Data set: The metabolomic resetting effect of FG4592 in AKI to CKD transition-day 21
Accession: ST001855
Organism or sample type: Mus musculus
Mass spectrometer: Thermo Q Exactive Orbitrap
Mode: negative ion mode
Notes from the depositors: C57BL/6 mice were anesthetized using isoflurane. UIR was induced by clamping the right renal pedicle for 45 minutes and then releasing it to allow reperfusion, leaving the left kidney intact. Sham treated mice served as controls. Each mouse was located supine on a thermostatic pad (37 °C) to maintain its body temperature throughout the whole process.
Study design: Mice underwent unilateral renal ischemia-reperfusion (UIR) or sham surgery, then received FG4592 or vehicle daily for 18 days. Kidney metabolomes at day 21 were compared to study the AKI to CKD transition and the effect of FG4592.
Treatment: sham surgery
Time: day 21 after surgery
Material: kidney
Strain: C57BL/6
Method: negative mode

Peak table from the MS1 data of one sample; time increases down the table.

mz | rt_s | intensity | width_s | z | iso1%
93.033 | 394 | 3.9e4 | 6 | - | -
407.066 | 394 | 3.7e4 | 3 | - | -
230.140 | 394 | 3.2e4 | 4 | - | -
173.990 | 394 | 3.2e4 | 5 | - | -
227.997 | 395 | 1.1e5 | 4 | - | -
134.046 | 395 | 5.3e5 | 3 | - | -
455.098 | 395 | 5.1e5 | 4 | 1 | 18
116.034 | 395 | 2.6e5 | 41 | - | -
331.061 | 395 | 4.9e4 | 3 | - | -
394.057 | 396 | 7.6e4 | 3 | - | -
367.038 | 396 | 6.6e4 | 3 | - | -
505.060 | 396 | 6.1e4 | 3 | - | -
415.023 | 396 | 5.4e4 | 3 | - | -
200.986 | 396 | 5.1e4 | 4 | - | -
182.081 | 396 | 4.6e4 | 5 | - | -
195.113 | 397 | 3.6e4 | 4 | - | -
319.140 | 398 | 9.8e4 | 3 | 1 | 13
467.189 | 398 | 4.0e4 | 3 | - | -
158.977 | 398 | 8.5e5 | 2 | - | -
116.070 | 398 | 5.3e5 | 6 | - | -
404.193 | 398 | 5.1e5 | 3 | 1 | 23
134.046 | 398 | 5.0e5 | 2 | - | -
488.155 | 398 | 3.6e4 | 2 | - | -
170.081 | 399 | 8.0e4 | 6 | - | -
317.209 | 399 | 3.4e4 | 3 | - | -
214.108 | 399 | 7.8e4 | 5 | - | -
158.977 | 400 | 8.8e5 | 5 | - | -
134.894 | 400 | 5.1e5 | 4 | - | -
109.003 | 400 | 2.5e5 | 8 | - | -
185.962 | 400 | 1.2e5 | 248 | - | -
145.086 | 400 | 7.3e4 | 9 | - | -
175.097 | 400 | 4.4e4 | 5 | - | -
153.055 | 400 | 4.2e4 | 24 | - | -
321.095 | 400 | 5.0e4 | 4 | - | -
137.023 | 401 | 2.9e5 | 16 | - | -
359.125 | 402 | 2.1e5 | 10 | 1 | 21
274.112 | 403 | 6.8e4 | 10 | - | -
288.937 | 403 | 4.2e4 | 61 | - | -
184.097 | 403 | 1.7e5 | 4 | 1 | 11
401.157 | 403 | 6.9e4 | 3 | 1 | 22
613.332 | 403 | 3.3e4 | 2 | - | -
143.914 | 404 | 4.2e5 | 3 | - | -
172.097 | 404 | 4.1e5 | 5 | 1 | 10
242.049 | 404 | 3.3e5 | 4 | 1 | 11
163.039 | 404 | 9.0e4 | 16 | - | -
155.070 | 404 | 3.8e4 | 7 | - | -
154.062 | 404 | 3.6e4 | 4 | - | -
158.977 | 404 | 8.2e5 | 2 | - | -
482.128 | 405 | 3.1e4 | 2 | - | -
134.894 | 405 | 5.0e5 | 3 | - | -
278.107 | 406 | 8.5e4 | 3 | - | -
488.274 | 406 | 3.5e4 | 3 | - | -
134.893 | 406 | 5.5e5 | 3 | - | -
87.007 | 406 | 4.8e5 | 15 | - | -
256.920 | 406 | 3.8e4 | 16 | - | -
158.977 | 407 | 8.0e5 | 4 | - | -
143.914 | 407 | 4.4e5 | 6 | - | -
116.070 | 407 | 5.3e5 | 7 | - | -
109.003 | 407 | 2.7e5 | 7 | - | -
247.028 | 408 | 1.0e5 | 4 | - | -
437.087 | 408 | 6.6e4 | 3 | - | -
248.006 | 408 | 5.3e4 | 3 | - | -
134.046 | 408 | 5.5e5 | 12 | - | -
241.039 | 408 | 3.5e4 | 3 | - | -
223.108 | 408 | 4.6e4 | 4 | - | -
429.083 | 408 | 3.5e4 | 3 | - | -
382.139 | 409 | 3.2e4 | 3 | - | -
218.082 | 409 | 1.2e5 | 3 | 1 | 10
230.997 | 409 | 9.0e4 | 4 | - | -
299.089 | 410 | 3.6e4 | 3 | - | -
291.091 | 410 | 3.3e4 | 3 | - | -
297.067 | 410 | 3.0e4 | 3 | - | -
404.193 | 410 | 9.1e5 | 3 | 1 | 20
158.977 | 410 | 7.9e5 | 5 | - | -
116.070 | 410 | 5.5e5 | 7 | - | -
109.003 | 410 | 3.0e5 | 8 | - | -
488.155 | 410 | 4.1e4 | 3 | - | -
351.964 | 411 | 3.4e5 | 4 | 1 | 14
349.963 | 411 | 2.5e5 | 4 | - | -
347.964 | 411 | 1.6e5 | 3 | - | -
350.966 | 411 | 1.1e5 | 4 | - | -
234.915 | 411 | 1.1e5 | 5 | - | -
348.965 | 411 | 8.5e4 | 4 | - | -
467.189 | 411 | 6.9e4 | 3 | 1 | 25
355.967 | 411 | 6.2e4 | 4 | - | -
134.046 | 412 | 5.6e5 | 4 | - | -
232.918 | 412 | 1.2e5 | 5 | - | -
228.124 | 412 | 5.9e4 | 7 | - | -
263.140 | 412 | 6.6e4 | 5 | - | -
101.023 | 413 | 9.0e5 | 5 | - | -
87.007 | 413 | 4.3e5 | 7 | 1 | 6
245.093 | 413 | 5.6e4 | 5 | - | -
236.912 | 413 | 4.4e4 | 5 | - | -
231.077 | 413 | 6.1e5 | 4 | 1 | 12
415.162 | 414 | 5.2e4 | 3 | - | -
543.316 | 414 | 1.5e5 | 3 | 1 | 31
143.914 | 415 | 4.7e5 | 8 | - | -
158.977 | 415 | 7.7e5 | 7 | - | -
161.071 | 415 | 6.4e4 | 4 | - | -
134.893 | 416 | 5.7e5 | 9 | - | -
171.946 | 416 | 4.1e5 | 205 | - | -
202.017 | 416 | 3.0e5 | 5 | 1 | 8
274.167 | 416 | 4.8e4 | 10 | - | -
462.177 | 416 | 3.5e4 | 2 | - | -
203.001 | 416 | 3.3e4 | 5 | - | -
214.108 | 416 | 7.5e4 | 5 | - | -
644.375 | 416 | 3.8e4 | 7 | - | -
315.193 | 417 | 4.8e4 | 3 | - | -
230.997 | 417 | 4.1e4 | 4 | - | -
268.029 | 418 | 9.1e4 | 4 | - | -
116.070 | 418 | 5.8e5 | 9 | - | -
134.046 | 418 | 5.4e5 | 11 | - | -
318.146 | 419 | 3.1e4 | 5 | - | -
271.156 | 420 | 3.6e4 | 19 | - | -
109.003 | 422 | 3.1e5 | 6 | - | -
239.997 | 422 | 1.1e5 | 4 | - | -
197.030 | 422 | 6.9e4 | 17 | - | -
243.044 | 422 | 4.0e4 | 4 | - | -
158.977 | 422 | 7.3e5 | 6 | - | -
117.018 | 422 | 3.1e5 | 25 | - | -
333.029 | 422 | 5.2e4 | 3 | - | -
243.036 | 422 | 3.8e4 | 18 | - | -
261.135 | 422 | 3.5e4 | 12 | - | -
418.209 | 423 | 4.2e4 | 3 | - | -
416.193 | 424 | 1.0e5 | 4 | 1 | 20
242.140 | 424 | 8.5e4 | 6 | - | -
210.994 | 424 | 6.2e4 | 5 | - | -
319.872 | 424 | 4.2e4 | 3 | - | -
296.980 | 424 | 4.2e4 | 4 | - | -
236.949 | 424 | 4.0e4 | 3 | - | -
109.003 | 425 | 3.0e5 | 4 | - | -
274.924 | 425 | 1.8e5 | 3 | - | -
272.927 | 425 | 1.5e5 | 3 | - | -
275.104 | 425 | 9.9e4 | 5 | - | -
276.921 | 425 | 8.8e4 | 3 | - | -
484.890 | 425 | 7.3e4 | 2 | - | -
243.171 | 425 | 6.7e4 | 5 | - | -
486.887 | 425 | 5.5e4 | 2 | - | -
238.946 | 425 | 4.1e4 | 3 | - | -
321.869 | 425 | 4.0e4 | 3 | - | -
299.946 | 425 | 3.5e4 | 3 | - | -
301.943 | 425 | 3.4e4 | 3 | - | -
455.070 | 425 | 3.1e4 | 4 | - | -
134.893 | 426 | 5.8e5 | 6 | - | -
137.023 | 426 | 2.9e5 | 19 | - | -
228.124 | 426 | 1.9e5 | 5 | 1 | 15
789.350 | 426 | 4.7e4 | 6 | 2 | 129
490.133 | 426 | 1.1e5 | 3 | - | -
87.007 | 427 | 4.6e5 | 29 | - | -
261.125 | 427 | 4.7e4 | 12 | - | -
444.093 | 427 | 3.4e4 | 4 | - | -
361.085 | 428 | 4.5e5 | 4 | 1 | 12
571.206 | 428 | 6.4e4 | 4 | 2 | 58
417.074 | 428 | 3.6e4 | 3 | - | -
395.059 | 428 | 3.8e4 | 3 | - | -
266.115 | 428 | 5.3e4 | 2 | - | -
215.001 | 429 | 8.0e5 | 4 | 1 | 9
158.977 | 429 | 7.0e5 | 2 | - | -
116.070 | 429 | 5.9e5 | 5 | - | -
390.171 | 429 | 8.0e4 | 3 | 1 | 25
134.894 | 431 | 5.9e5 | 3 | - | -
326.089 | 431 | 1.2e5 | 3 | 1 | 14
219.123 | 431 | 5.7e4 | 7 | - | -
215.082 | 431 | 5.7e4 | 3 | - | -
248.093 | 431 | 4.9e4 | 4 | - | -
724.848 | 432 | 5.1e4 | 5 | 2 | 73
213.088 | 432 | 3.2e4 | 40 | - | -
371.230 | 433 | 3.3e4 | 3 | - | -
158.977 | 433 | 7.1e5 | 11 | - | -
143.914 | 433 | 4.6e5 | 16 | - | -
332.162 | 433 | 8.0e4 | 3 | - | -
189.112 | 433 | 6.2e4 | 7 | - | -
200.038 | 433 | 4.9e4 | 5 | - | -
181.991 | 433 | 4.3e4 | 4 | - | -
116.070 | 434 | 5.5e5 | 6 | - | -
206.082 | 434 | 2.5e5 | 4 | 1 | 11
435.141 | 435 | 3.2e4 | 4 | - | -
116.927 | 435 | 6.4e5 | 33 | - | -
137.023 | 435 | 2.9e5 | 9 | - | -
184.097 | 436 | 1.0e5 | 6 | - | -
146.937 | 436 | 4.4e4 | 178 | - | -
117.018 | 437 | 2.8e5 | 8 | - | -
190.050 | 438 | 4.1e4 | 4 | - | -
245.013 | 438 | 7.7e4 | 5 | - | -
117.018 | 439 | 2.7e5 | 5 | - | -
392.184 | 439 | 3.3e4 | 3 | - | -
171.055 | 440 | 5.6e4 | 6 | - | -
153.018 | 441 | 2.2e5 | 6 | - | -
677.351 | 441 | 1.1e5 | 4 | 2 | 80
210.077 | 441 | 3.8e4 | 7 | - | -
143.070 | 441 | 5.2e4 | 59 | - | -
295.113 | 441 | 4.2e4 | 4 | - | -
242.013 | 441 | 4.2e4 | 5 | - | -
273.128 | 442 | 2.8e5 | 3 | 1 | 12
134.893 | 442 | 7.0e5 | 12 | - | -
232.119 | 442 | 8.5e4 | 3 | - | -
215.140 | 442 | 5.3e4 | 3 | - | -
146.081 | 442 | 4.8e4 | 4 | - | -
391.126 | 442 | 3.5e4 | 3 | - | -
213.040 | 442 | 3.3e4 | 6 | - | -
134.046 | 443 | 7.9e5 | 30 | - | -
137.023 | 443 | 3.0e5 | 15 | - | -
296.083 | 443 | 1.2e5 | 3 | - | -
399.206 | 443 | 4.5e4 | 5 | - | -
745.412 | 443 | 4.5e4 | 4 | - | -
416.193 | 443 | 4.2e4 | 4 | - | -
332.060 | 444 | 3.6e5 | 3 | 1 | 10
359.079 | 444 | 1.4e5 | 3 | - | -
379.005 | 444 | 7.7e4 | 3 | - | -
422.996 | 444 | 6.1e4 | 3 | - | -
291.182 | 444 | 4.1e4 | 6 | - | -
244.997 | 444 | 3.9e4 | 21 | - | -
874.395 | 445 | 4.1e4 | 4 | 2 | 70
213.963 | 447 | 5.3e4 | 5 | - | -
243.077 | 447 | 8.6e4 | 4 | - | -
909.914 | 447 | 4.2e4 | 3 | 2 | 107
163.050 | 447 | 3.5e4 | 61 | - | -
134.893 | 448 | 7.9e5 | 14 | - | -
87.007 | 448 | 4.5e5 | 5 | - | -
116.927 | 449 | 6.9e5 | 14 | - | -
267.930 | 449 | 1.7e5 | 3 | - | -
244.905 | 449 | 1.3e5 | 3 | - | -
271.925 | 449 | 5.3e4 | 4 | - | -
257.187 | 449 | 3.2e4 | 5 | - | -
199.996 | 450 | 3.9e5 | 4 | 2 | 18
242.908 | 450 | 2.5e5 | 3 | - | -
240.911 | 450 | 1.8e5 | 4 | - | -
269.928 | 450 | 1.6e5 | 3 | - | -
133.024 | 450 | 7.0e4 | 3 | - | -
87.018 | 450 | 6.4e4 | 3 | - | -
290.894 | 450 | 4.9e4 | 4 | - | -
250.940 | 450 | 4.7e4 | 3 | - | -
261.044 | 450 | 4.6e4 | 9 | - | -
252.937 | 450 | 4.1e4 | 3 | - | -
422.983 | 450 | 3.7e4 | 4 | - | -
200.994 | 450 | 3.6e4 | 4 | - | -
412.006 | 450 | 3.5e4 | 3 | - | -
410.009 | 450 | 3.1e4 | 3 | - | -
446.083 | 451 | 1.2e5 | 4 | 2 | 35
160.076 | 451 | 3.6e5 | 5 | 1 | 9
240.043 | 451 | 3.9e4 | 4 | - | -
303.992 | 452 | 1.3e5 | 4 | - | -
272.055 | 452 | 6.6e4 | 5 | - | -
194.082 | 452 | 3.8e4 | 36 | - | -
247.155 | 452 | 3.4e4 | 10 | - | -
215.936 | 453 | 3.1e4 | 160 | - | -
181.071 | 453 | 7.8e5 | 87 | - | -
143.914 | 453 | 5.1e5 | 117 | - | -
87.007 | 453 | 4.5e5 | 24 | - | -
245.093 | 453 | 1.5e5 | 4 | - | -
82.953 | 453 | 1.2e5 | 88 | - | -
144.915 | 453 | 6.6e4 | 173 | - | -
142.068 | 453 | 4.2e4 | 4 | - | -
247.963 | 453 | 3.7e4 | 130 | - | -
149.993 | 454 | 4.8e5 | 13 | - | -
225.080 | 454 | 3.8e4 | 4 | - | -
330.204 | 454 | 4.2e4 | 3 | - | -
411.108 | 455 | 6.4e5 | 3 | 1 | 17
375.132 | 455 | 4.2e5 | 3 | 1 | 18
255.089 | 455 | 3.9e5 | 3 | 1 | 15
438.127 | 455 | 3.4e5 | 4 | 1 | 23
274.891 | 455 | 3.4e4 | 48 | - | -
459.093 | 456 | 1.2e5 | 4 | 1 | 25
291.136 | 456 | 3.8e4 | 4 | - | -
493.068 | 456 | 3.2e4 | 3 | - | -
197.048 | 456 | 2.3e5 | 5 | - | -
254.013 | 457 | 1.3e5 | 4 | - | -
980.957 | 458 | 6.4e4 | 4 | 2 | 72
337.039 | 458 | 3.1e4 | 4 | - | -
158.977 | 459 | 5.9e5 | 6 | - | -
149.993 | 459 | 5.7e5 | 4 | - | -
399.206 | 459 | 2.6e5 | 4 | 1 | 19
273.891 | 459 | 1.2e5 | 85 | - | -
172.039 | 459 | 5.5e5 | 3 | 1 | 8
137.023 | 460 | 3.1e5 | 34 | - | -
159.102 | 460 | 9.1e4 | 19 | - | -
815.936 | 460 | 3.1e4 | 6 | 2 | 136
109.003 | 460 | 4.4e5 | 46 | - | -
216.124 | 460 | 4.1e5 | 4 | 1 | 14
215.876 | 461 | 4.6e4 | 30 | - | -
203.001 | 461 | 9.0e4 | 5 | - | -
330.150 | 461 | 3.3e4 | 3 | - | -
293.017 | 461 | 3.1e4 | 4 | - | -
255.881 | 462 | 5.0e4 | 121 | - | -
256.156 | 462 | 4.6e4 | 5 | - | -
242.140 | 462 | 4.1e4 | 8 | - | -
245.139 | 462 | 4.4e4 | 7 | - | -
149.993 | 463 | 5.2e5 | 5 | - | -
374.222 | 464 | 5.2e4 | 4 | - | -
172.946 | 464 | 4.7e4 | 125 | - | -
401.241 | 464 | 6.6e4 | 3 | - | -
198.113 | 464 | 3.6e4 | 12 | - | -
186.113 | 465 | 1.8e5 | 6 | 1 | 14
210.915 | 465 | 3.5e4 | 3 | - | -
171.102 | 466 | 8.6e4 | 127 | - | -
158.977 | 466 | 5.9e5 | 33 | - | -
254.140 | 466 | 2.1e5 | 4 | 1 | 14
118.050 | 466 | 2.1e5 | 96 | - | -
214.108 | 466 | 6.8e4 | 5 | - | -
183.004 | 466 | 5.5e4 | 6 | - | -
208.918 | 466 | 3.9e4 | 3 | - | -
873.904 | 467 | 3.8e4 | 3 | 2 | 73
213.879 | 467 | 1.0e5 | 137 | - | -
399.206 | 469 | 7.4e4 | 4 | 1 | 25
149.993 | 469 | 6.1e5 | 3 | - | -
585.222 | 469 | 8.7e4 | 6 | 2 | 70
225.007 | 469 | 4.6e4 | 3 | - | -
223.064 | 469 | 4.5e4 | 4 | - | -
231.124 | 469 | 4.3e4 | 4 | - | -
279.081 | 470 | 5.2e4 | 3 | - | -
417.120 | 471 | 1.9e5 | 5 | 1 | 26
308.126 | 472 | 5.3e4 | 4 | - | -
358.971 | 473 | 8.3e5 | 5 | - | -
371.967 | 473 | 8.1e5 | 5 | 1 | 8
350.939 | 473 | 2.6e5 | 5 | - | -
375.960 | 473 | 2.2e5 | 5 | - | -
394.929 | 473 | 1.5e5 | 5 | - | -
392.933 | 473 | 1.2e5 | 5 | - | -
277.156 | 473 | 8.2e4 | 5 | - | -
360.968 | 473 | 7.5e4 | 5 | - | -
310.968 | 473 | 7.5e4 | 5 | - | -
308.971 | 473 | 7.3e4 | 3 | - | -
393.890 | 473 | 5.2e4 | 3 | - | -
788.370 | 473 | 4.4e4 | 3 | - | -
187.051 | 473 | 4.2e4 | 6 | - | -
382.130 | 474 | 7.5e5 | 4 | 1 | 13
268.156 | 474 | 2.8e5 | 5 | 1 | 11
319.134 | 474 | 2.5e5 | 4 | - | -
403.095 | 474 | 1.8e5 | 4 | - | -
277.123 | 474 | 1.7e5 | 3 | - | -
365.139 | 474 | 1.0e5 | 4 | 1 | 30
405.092 | 474 | 7.0e4 | 4 | - | -
168.988 | 474 | 4.3e4 | 7 | - | -
116.070 | 476 | 6.3e5 | 40 | - | -
187.006 | 476 | 2.4e5 | 5 | - | -
409.093 | 476 | 8.0e4 | 5 | - | -
436.112 | 476 | 5.7e4 | 4 | - | -
373.116 | 476 | 5.4e4 | 4 | - | -
305.107 | 476 | 4.0e4 | 5 | - | -
241.073 | 476 | 3.9e4 | 4 | - | -
188.074 | 476 | 4.7e4 | 4 | - | -
192.894 | 477 | 6.1e4 | 7 | - | -
273.146 | 477 | 4.7e4 | 3 | - | -
190.897 | 477 | 8.0e4 | 6 | - | -
116.070 | 477 | 5.7e5 | 1 | - | -
213.025 | 477 | 9.8e4 | 56 | - | -
159.055 | 477 | 3.4e4 | 7 | - | -
134.046 | 478 | 6.0e5 | 19 | - | -
309.102 | 478 | 4.8e4 | 9 | - | -
117.018 | 478 | 3.2e5 | 48 | - | -
87.007 | 479 | 4.5e5 | 8 | - | -
207.012 | 480 | 7.8e4 | 4 | - | -
488.161 | 480 | 4.0e4 | 4 | - | -
253.018 | 480 | 3.8e4 | 5 | - | -
252.010 | 480 | 3.5e4 | 4 | - | -
182.009 | 480 | 5.4e4 | 9 | - | -
313.121 | 480 | 3.2e4 | 5 | - | -
873.411 | 481 | 8.2e4 | 3 | 2 | 101
116.070 | 481 | 6.1e5 | 4 | - | -
364.141 | 481 | 2.5e5 | 4 | 1 | 22
226.874 | 483 | 7.4e5 | 5 | - | -
228.871 | 483 | 6.9e5 | 5 | - | -
230.868 | 483 | 2.2e5 | 5 | - | -
254.140 | 483 | 5.0e4 | 4 | - | -
201.022 | 484 | 9.3e4 | 5 | - | -
87.007 | 485 | 4.4e5 | 6 | - | -
243.081 | 485 | 3.4e4 | 4 | - | -
160.039 | 486 | 1.1e5 | 6 | - | -
252.034 | 486 | 7.2e4 | 3 | - | -
245.139 | 487 | 3.2e4 | 11 | - | -
116.070 | 487 | 6.5e5 | 16 | - | -
229.144 | 487 | 5.3e4 | 27 | - | -
979.973 | 488 | 7.7e4 | 6 | - | -
787.879 | 488 | 6.3e4 | 3 | 2 | 100
134.046 | 489 | 6.0e5 | 3 | - | -
137.023 | 489 | 2.9e5 | 6 | - | -
980.474 | 489 | 7.7e4 | 5 | 2 | 60
198.113 | 490 | 7.0e5 | 7 | 1 | 10
410.223 | 490 | 4.5e4 | 3 | - | -
109.003 | 490 | 5.1e5 | 24 | - | -
197.081 | 490 | 4.0e4 | 5 | - | -
256.156 | 490 | 3.4e4 | 7 | - | -
187.905 | 491 | 3.8e4 | 50 | - | -
256.920 | 491 | 3.7e4 | 36 | - | -
222.059 | 491 | 3.1e4 | 3 | - | -
731.857 | 492 | 8.1e4 | 4 | 2 | 66
117.018 | 493 | 3.1e5 | 12 | - | -
369.196 | 493 | 3.1e4 | 7 | - | -
307.130 | 493 | 6.5e4 | 3 | - | -
223.064 | 493 | 3.3e4 | 4 | - | -
137.023 | 494 | 3.2e5 | 3 | - | -
201.113 | 494 | 1.0e5 | 8 | - | -
200.129 | 494 | 4.5e4 | 5 | - | -
137.023 | 495 | 2.9e5 | 7 | - | -
87.007 | 495 | 4.5e5 | 12 | - | -
313.121 | 496 | 4.5e4 | 7 | - | -
951.713 | 496 | 3.2e4 | 3 | - | -
219.123 | 497 | 3.1e4 | 5 | - | -
109.003 | 497 | 5.0e5 | 7 | - | -
136.998 | 497 | 1.8e5 | 88 | - | -
